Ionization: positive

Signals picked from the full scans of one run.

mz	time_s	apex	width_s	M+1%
288.297	551	3.1e1	5	-
182.980	552	2.6e1	8	-
130.968	552	5.0e1	15	-
114.972	552	1.3e1	5	-
143.966	553	1.6e1	8	-
110.019	553	3.5e1	9	-
171.999	554	1.4e1	4	-
143.961	555	2.2e1	6	-
277.182	555	1.9e1	5	-
169.980	555	1.6e1	5	-
110.021	556	3.2e1	4	-
111.985	556	3.0e1	11	-
201.013	558	1.6e1	5	-
115.966	559	2.9e1	27	-
159.965	560	1.3e1	5	-
143.963	562	2.0e1	5	-
158.003	562	1.6e1	9	-
113.019	563	1.4e1	5	-
100.009	563	1.0e1	3	-
102.092	563	1.2e1	3	-
130.011	564	1.0e1	6	-
112.517	566	1.0e1	5	-
171.996	566	1.1e1	4	-
111.985	567	3.2e1	7	-
201.012	568	2.1e1	4	-
117.961	568	1.4e1	3	-
140.996	569	1.4e1	6	-
186.961	570	5.2e1	29	-
112.519	570	1.2e1	7	-
102.090	570	1.5e1	4	-
147.972	571	1.0e1	3	-
159.967	572	1.8e1	7	-
201.014	572	1.8e1	3	-
130.969	573	5.4e1	27	-
154.995	573	2.6e1	6	-
184.985	574	2.0e1	4	-
111.988	575	2.0e1	6	-
303.887	575	1.0e1	5	-
186.963	576	4.6e1	5	-
117.954	577	1.4e1	5	-
241.886	578	2.2e1	6	-
100.013	578	9.9e0	12	-
169.986	579	1.8e1	5	-
112.960	579	2.2e1	7	-
113.018	580	1.9e1	9	-
275.202	580	1.5e1	4	-
184.985	581	1.9e1	8	-
153.984	581	1.0e1	5	-
143.963	581	2.5e1	13	-
165.990	582	1.0e1	16	-
241.892	583	2.4e1	4	-
111.521	584	2.3e1	4	-
293.216	584	1.9e1	4	16
201.006	584	1.4e1	8	-
140.993	585	1.5e1	5	-
111.987	587	2.6e1	9	-
112.519	587	1.4e1	16	-
139.987	588	3.6e1	3	-
111.520	591	1.8e1	4	-
169.981	591	1.6e1	5	-
112.964	591	1.4e1	4	-
113.014	591	1.5e1	7	-
115.968	592	2.5e1	14	-
114.980	593	1.1e1	5	-
183.082	594	6.4e1	6	-
111.522	596	2.1e1	9	-
113.017	597	1.5e1	10	-
130.968	597	5.3e1	32	-
102.089	597	1.3e1	10	-
112.963	598	2.0e1	4	-
169.977	598	2.0e1	5	-
114.967	598	9.8e0	4	-
201.011	599	1.9e1	4	-
100.013	599	1.0e1	6	-
111.983	600	2.2e1	3	-
184.989	600	2.1e1	4	-
172.003	600	1.0e1	7	-
158.000	602	1.2e1	4	-
171.995	602	1.1e1	5	-
112.520	603	1.3e1	5	-
201.007	604	1.1e1	3	-
182.983	604	2.3e1	4	-
111.986	604	2.1e1	2	-
241.887	605	2.3e1	5	-
446.261	605	3.5e1	4	-
111.982	606	2.8e1	7	-
112.517	607	1.5e1	9	-
117.967	607	1.0e1	4	-
318.307	608	3.8e1	4	-
139.991	608	3.2e1	4	-
100.011	608	1.0e1	6	-
113.015	608	1.5e1	13	-
169.977	610	1.4e1	6	-
346.305	611	5.6e1	6	-
186.960	611	5.5e1	39	-
143.962	611	2.6e1	5	-
184.991	611	2.1e1	7	-
191.182	611	3.0e1	11	-
347.303	611	1.5e1	4	-
337.240	612	5.9e1	5	-
360.317	612	4.9e1	6	-
135.119	612	2.8e1	10	-
115.966	612	2.7e1	29	-
111.984	612	2.1e1	5	-
209.198	612	1.4e1	3	-
114.975	612	1.0e1	8	-
117.956	613	1.3e1	3	-
182.985	614	2.5e1	6	-
102.097	614	1.4e1	6	-
730.292	614	3.0e1	3	-
241.891	614	2.8e1	6	-
100.011	615	1.4e1	5	-
699.359	615	2.6e1	3	-
112.520	615	2.1e1	9	-
139.987	616	3.6e1	14	-
110.019	616	4.4e1	78	-
130.966	617	3.3e1	8	-
185.990	617	1.2e1	3	-
346.297	618	5.7e1	4	-
156.988	618	1.2e1	3	-
101.507	618	1.0e1	2	-
142.978	618	1.0e1	5	-
360.312	618	4.0e1	5	-
390.322	619	2.9e1	3	-
253.220	619	1.1e1	4	-
145.928	620	1.3e1	13	-
140.999	620	1.7e1	6	-
731.289	621	4.3e1	6	-
335.264	621	3.7e1	5	-
154.994	621	2.6e1	8	-
169.981	621	1.9e1	4	-
515.331	621	1.9e1	5	-
261.223	621	4.1e1	3	-
571.244	621	2.1e1	4	-
102.093	621	1.6e1	4	-
366.650	621	1.5e1	3	-
705.844	621	1.4e1	4	-
182.987	622	2.2e1	6	-
661.385	622	1.2e1	4	-
186.963	622	5.0e1	6	-
381.268	623	1.7e1	4	-
169.986	623	1.0e1	5	-
128.953	624	3.7e1	19	-
184.983	624	2.0e1	5	-
117.961	624	1.4e1	7	-
130.968	624	4.5e1	18	-
404.344	624	2.3e1	5	-
143.962	625	2.4e1	8	-
112.963	626	1.7e1	7	-
335.267	628	2.6e1	4	-
241.887	628	2.5e1	8	-
182.982	628	2.3e1	2	-
154.995	628	2.2e1	3	-
159.974	628	1.0e1	4	-
171.997	629	1.0e1	6	-
184.990	629	2.7e1	7	-
335.259	631	3.7e1	7	-
452.244	631	2.7e1	7	-
492.277	631	4.4e1	5	-
182.984	632	2.3e1	5	-
184.984	632	2.8e1	5	-
100.011	633	1.3e1	7	-
139.990	633	3.5e1	19	-
130.971	634	3.1e1	6	-
158.007	634	1.4e1	4	-
115.966	634	2.5e1	27	-
140.996	634	1.3e1	4	-
101.071	636	1.1e1	6	-
367.152	636	4.9e1	5	-
113.018	636	1.6e1	16	-
261.224	637	4.4e1	7	-
117.968	637	1.1e1	4	-
368.158	637	2.1e1	5	-
497.317	638	2.9e1	5	-
184.988	638	2.1e1	8	-
468.320	638	1.7e1	3	-
158.003	638	1.5e1	3	-
335.263	639	6.3e1	8	-
130.968	639	3.4e1	21	-
492.289	639	2.2e1	5	-
112.960	639	1.9e1	9	-
102.093	639	1.5e1	15	-
159.969	639	1.4e1	5	-
595.297	639	2.4e1	7	-
171.995	640	1.2e1	4	-
115.969	640	2.4e1	5	-
520.337	641	3.2e1	3	-
113.015	641	2.1e1	10	-
617.250	642	1.3e1	4	-
258.893	643	1.0e1	5	-
186.962	643	4.2e1	17	-
492.276	644	3.8e1	6	-
141.001	644	1.8e1	6	-
243.886	644	1.6e1	4	-
101.071	644	1.4e1	5	-
112.517	645	1.9e1	15	-
412.217	645	1.9e1	5	-
112.521	645	1.6e1	5	-
256.918	646	9.8e0	3	-
452.246	646	3.2e1	6	-
